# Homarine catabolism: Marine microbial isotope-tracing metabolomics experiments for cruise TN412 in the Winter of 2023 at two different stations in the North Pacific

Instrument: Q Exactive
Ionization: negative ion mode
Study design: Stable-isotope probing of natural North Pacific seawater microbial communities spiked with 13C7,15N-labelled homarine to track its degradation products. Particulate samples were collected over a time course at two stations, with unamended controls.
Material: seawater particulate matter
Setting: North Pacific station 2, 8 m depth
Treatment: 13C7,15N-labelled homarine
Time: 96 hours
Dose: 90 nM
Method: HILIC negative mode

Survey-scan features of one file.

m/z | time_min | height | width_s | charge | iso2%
116.927 | 9.85 | 1.5e5 | 19 | - | -
180.957 | 9.85 | 1.3e5 | 20 | - | -
194.982 | 9.85 | 5.3e4 | 27 | - | -
216.976 | 9.86 | 5.9e4 | 20 | - | -
260.731 | 9.86 | 5.4e4 | 8 | - | -
132.983 | 9.86 | 5.2e4 | 26 | - | -
175.062 | 9.89 | 4.8e5 | 4 | - | -
122.967 | 9.89 | 4.3e5 | 4 | - | -
162.067 | 9.89 | 3.4e5 | 7 | - | -
200.094 | 9.89 | 3.0e5 | 6 | - | -
172.062 | 9.89 | 3.0e5 | 4 | - | -
189.078 | 9.89 | 2.9e5 | 6 | - | -
144.056 | 9.89 | 2.6e5 | 10 | - | -
198.078 | 9.89 | 2.5e5 | 4 | - | -
160.062 | 9.89 | 2.5e5 | 5 | - | -
108.056 | 9.89 | 2.4e5 | 7 | - | -
149.046 | 9.89 | 2.4e5 | 7 | - | -
135.067 | 9.89 | 2.4e5 | 6 | - | -
134.071 | 9.89 | 2.2e5 | 6 | - | -
202.073 | 9.89 | 2.1e5 | 4 | - | -
184.062 | 9.89 | 2.0e5 | 6 | - | -
225.089 | 9.89 | 2.0e5 | 6 | - | -
140.965 | 9.89 | 1.8e5 | 9 | - | -
185.083 | 9.89 | 1.8e5 | 5 | - | -
160.051 | 9.89 | 1.7e5 | 6 | - | -
201.078 | 9.89 | 1.6e5 | 6 | - | -
119.024 | 9.89 | 1.5e5 | 10 | - | -
183.067 | 9.89 | 1.5e5 | 5 | - | -
158.046 | 9.89 | 1.5e5 | 5 | - | -
161.082 | 9.89 | 1.5e5 | 8 | - | -
191.093 | 9.89 | 1.4e5 | 5 | - | -
164.046 | 9.89 | 1.4e5 | 6 | - | -
75.993 | 9.89 | 1.3e5 | 45 | - | -
117.020 | 9.89 | 1.2e5 | 6 | - | -
172.957 | 9.89 | 1.2e5 | 11 | - | -
156.056 | 9.89 | 1.1e5 | 8 | - | -
94.029 | 9.89 | 1.1e5 | 13 | - | -
164.082 | 9.89 | 1.0e5 | 7 | - | -
193.073 | 9.89 | 1.0e5 | 7 | - | -
204.089 | 9.89 | 1.0e5 | 6 | - | -
139.050 | 9.89 | 9.9e4 | 9 | - | -
178.062 | 9.89 | 9.8e4 | 5 | - | -
242.104 | 9.89 | 9.1e4 | 8 | - | -
79.029 | 9.89 | 9.1e4 | 11 | - | -
188.057 | 9.89 | 8.7e4 | 6 | - | -
199.073 | 9.89 | 8.7e4 | 10 | - | -
176.082 | 9.89 | 8.6e4 | 13 | - | -
230.105 | 9.89 | 8.4e4 | 7 | - | -
151.051 | 9.89 | 7.9e4 | 8 | - | -
188.093 | 9.89 | 7.4e4 | 18 | - | -
169.051 | 9.89 | 7.1e4 | 8 | - | -
200.057 | 9.89 | 6.8e4 | 8 | - | -
72.992 | 9.89 | 6.7e4 | 11 | - | -
123.067 | 9.89 | 6.4e4 | 9 | - | -
95.060 | 9.89 | 6.3e4 | 28 | - | -
158.035 | 9.89 | 6.2e4 | 13 | - | -
155.036 | 9.89 | 6.1e4 | 27 | - | -
154.947 | 9.89 | 5.9e4 | 5 | - | -
237.089 | 9.89 | 5.5e4 | 10 | - | -
119.035 | 9.89 | 5.1e4 | 6 | - | -
243.100 | 9.89 | 4.7e4 | 6 | - | -
117.045 | 9.89 | 4.5e4 | 22 | - | -
149.054 | 9.89 | 4.4e4 | 9 | - | -
214.783 | 9.92 | 7.9e4 | 15 | - | -
216.780 | 9.92 | 7.8e4 | 9 | - | -
82.029 | 9.94 | 4.5e5 | 15 | - | -
124.051 | 9.94 | 3.2e5 | 7 | - | -
111.055 | 9.94 | 2.8e5 | 9 | - | -
138.066 | 9.94 | 2.1e5 | 11 | - | -
69.008 | 9.94 | 1.7e5 | 8 | - | -
99.019 | 9.94 | 1.4e5 | 16 | - | -
76.003 | 9.94 | 8.6e4 | 8 | - | -
96.911 | 9.94 | 7.3e4 | 5 | - | -
135.970 | 9.95 | 4.5e4 | 26 | - | -
214.080 | 9.97 | 1.2e5 | 29 | - | -
61.027 | 9.97 | 6.9e4 | 28 | - | -
414.163 | 9.97 | 5.1e4 | 12 | - | -
137.940 | 9.97 | 4.7e4 | 13 | - | -
98.966 | 9.98 | 1.2e5 | 6 | - | -
61.036 | 9.98 | 7.8e4 | 35 | - | -
174.977 | 9.98 | 5.4e4 | 7 | - | -
197.807 | 10.01 | 3.6e5 | 4 | - | -
195.810 | 10.01 | 3.0e5 | 6 | - | -
61.004 | 10.01 | 9.1e4 | 13 | - | -
92.927 | 10.04 | 4.8e5 | 6 | - | -
169.833 | 10.04 | 5.5e4 | 36 | - | -
333.019 | 10.04 | 4.4e4 | 10 | - | -
174.828 | 10.06 | 6.3e4 | 21 | - | -
137.046 | 10.07 | 7.7e4 | 6 | - | -
147.067 | 10.09 | 4.7e5 | 4 | - | -
150.066 | 10.09 | 4.2e5 | 5 | - | -
95.024 | 10.09 | 4.1e5 | 5 | - | -
175.062 | 10.09 | 4.0e5 | 4 | - | -
110.035 | 10.09 | 3.7e5 | 5 | - | -
186.078 | 10.09 | 3.6e5 | 5 | - | -
124.051 | 10.09 | 3.4e5 | 5 | - | -
65.997 | 10.09 | 3.3e5 | 5 | - | -
107.024 | 10.09 | 3.3e5 | 5 | - | -
160.841 | 10.09 | 3.3e5 | 4 | - | -
162.838 | 10.09 | 3.3e5 | 4 | - | -
140.965 | 10.09 | 3.2e5 | 4 | - | -
90.009 | 10.09 | 3.2e5 | 5 | - | -
253.093 | 10.09 | 3.1e5 | 13 | - | -
108.019 | 10.09 | 2.9e5 | 5 | - | -
200.094 | 10.09 | 2.7e5 | 5 | - | -
80.011 | 10.09 | 2.5e5 | 4 | - | -
146.071 | 10.09 | 2.5e5 | 5 | - | -
177.078 | 10.09 | 2.4e5 | 5 | - | -
149.046 | 10.09 | 2.4e5 | 5 | - | -
160.062 | 10.09 | 2.2e5 | 5 | - | -
202.073 | 10.09 | 2.1e5 | 4 | - | -
98.024 | 10.09 | 2.0e5 | 17 | - | -
67.029 | 10.09 | 2.0e5 | 5 | - | -
93.008 | 10.09 | 1.9e5 | 5 | - | -
184.062 | 10.09 | 1.8e5 | 4 | - | -
111.019 | 10.09 | 1.8e5 | 5 | - | -
161.046 | 10.09 | 1.7e5 | 5 | - | -
116.024 | 10.09 | 1.6e5 | 5 | - | -
84.019 | 10.09 | 1.6e5 | 4 | - | -
89.013 | 10.09 | 1.5e5 | 5 | - | -
179.057 | 10.09 | 1.5e5 | 5 | - | -
125.035 | 10.09 | 1.5e5 | 5 | - | -
104.024 | 10.09 | 1.5e5 | 5 | - | -
216.089 | 10.09 | 1.4e5 | 16 | - | -
137.035 | 10.09 | 1.4e5 | 5 | - | -
94.040 | 10.09 | 1.3e5 | 6 | - | -
140.918 | 10.09 | 1.3e5 | 5 | - | -
162.078 | 10.09 | 1.3e5 | 4 | - | -
135.055 | 10.09 | 1.3e5 | 5 | - | -
146.035 | 10.09 | 1.3e5 | 5 | - | -
76.958 | 10.09 | 1.2e5 | 10 | - | -
165.077 | 10.09 | 1.2e5 | 5 | - | -
152.046 | 10.09 | 1.2e5 | 16 | - | -
114.019 | 10.09 | 1.2e5 | 5 | - | -
210.078 | 10.09 | 1.1e5 | 5 | - | -
174.067 | 10.09 | 1.1e5 | 6 | - | -
158.072 | 10.09 | 1.1e5 | 5 | - | -
76.987 | 10.09 | 1.1e5 | 5 | - | -
158.046 | 10.09 | 1.1e5 | 3 | - | -
96.008 | 10.09 | 1.1e5 | 4 | - | -
138.030 | 10.09 | 1.0e5 | 6 | - | -
140.046 | 10.09 | 1.0e5 | 5 | - | -
120.019 | 10.09 | 9.8e4 | 4 | - | -
113.035 | 10.09 | 9.5e4 | 6 | - | -
94.003 | 10.09 | 9.4e4 | 5 | - | -
150.030 | 10.09 | 9.0e4 | 5 | - | -
98.035 | 10.09 | 8.9e4 | 5 | - | -
127.050 | 10.09 | 8.6e4 | 7 | - | -
172.028 | 10.09 | 7.7e4 | 5 | - | -
191.057 | 10.09 | 7.2e4 | 10 | - | -
200.057 | 10.09 | 7.2e4 | 5 | - | -
147.030 | 10.09 | 6.6e4 | 5 | - | -
143.035 | 10.09 | 6.4e4 | 5 | - | -
151.050 | 10.09 | 6.2e4 | 5 | - | -
159.030 | 10.09 | 5.2e4 | 3 | - | -
80.024 | 10.09 | 5.1e4 | 6 | - | -
172.070 | 10.09 | 4.9e4 | 7 | - | -
141.066 | 10.11 | 3.3e5 | 14 | 1 | -
180.066 | 10.11 | 1.1e5 | 21 | - | -
136.891 | 10.14 | 1.9e5 | 44 | - | -
168.835 | 10.14 | 1.7e5 | 30 | - | -
289.070 | 10.15 | 4.0e5 | 13 | 1 | 38
170.833 | 10.15 | 2.7e5 | 27 | - | -
172.830 | 10.15 | 1.6e5 | 30 | - | -
79.956 | 10.15 | 1.2e5 | 36 | - | -
260.980 | 10.15 | 9.9e4 | 7 | - | -
216.036 | 10.15 | 7.6e4 | 14 | - | -
135.894 | 10.15 | 6.9e4 | 23 | - | -
167.836 | 10.15 | 5.6e4 | 19 | - | -
217.030 | 10.17 | 3.3e5 | 13 | - | -
61.017 | 10.17 | 2.7e5 | 8 | - | -
187.097 | 10.17 | 2.7e5 | 9 | - | -
332.993 | 10.17 | 1.0e5 | 13 | - | -
256.060 | 10.17 | 6.2e4 | 12 | - | -
335.017 | 10.17 | 4.7e4 | 10 | - | -
136.990 | 10.18 | 7.6e4 | 15 | - | -
258.983 | 10.18 | 6.1e4 | 13 | - | -
142.040 | 10.18 | 6.0e4 | 22 | - | -
270.907 | 10.18 | 5.1e4 | 9 | - | -
270.920 | 10.18 | 4.2e4 | 15 | - | -
214.957 | 10.20 | 1.2e5 | 16 | - | -
156.001 | 10.20 | 1.1e5 | 34 | - | -
93.044 | 10.20 | 5.1e4 | 11 | - | -
244.083 | 10.21 | 4.8e5 | 10 | 1 | -
212.960 | 10.21 | 2.9e5 | 15 | - | -
61.001 | 10.21 | 2.1e5 | 4 | - | -
121.028 | 10.21 | 9.2e4 | 23 | - | -
182.929 | 10.24 | 8.0e4 | 21 | - | -
61.004 | 10.24 | 5.5e4 | 17 | - | -
140.872 | 10.24 | 4.5e4 | 27 | - | -
159.905 | 10.26 | 1.5e5 | 23 | - | -
174.839 | 10.26 | 6.9e4 | 15 | - | -
71.013 | 10.26 | 6.8e4 | 41 | - | -
252.919 | 10.26 | 5.8e4 | 9 | - | -
250.922 | 10.27 | 1.5e5 | 10 | - | -
129.892 | 10.29 | 4.1e5 | 6 | - | -
248.925 | 10.29 | 1.9e5 | 13 | - | -
216.942 | 10.29 | 4.9e4 | 8 | - | -
272.904 | 10.29 | 4.6e4 | 10 | - | -
120.056 | 10.30 | 4.6e5 | 6 | - | -
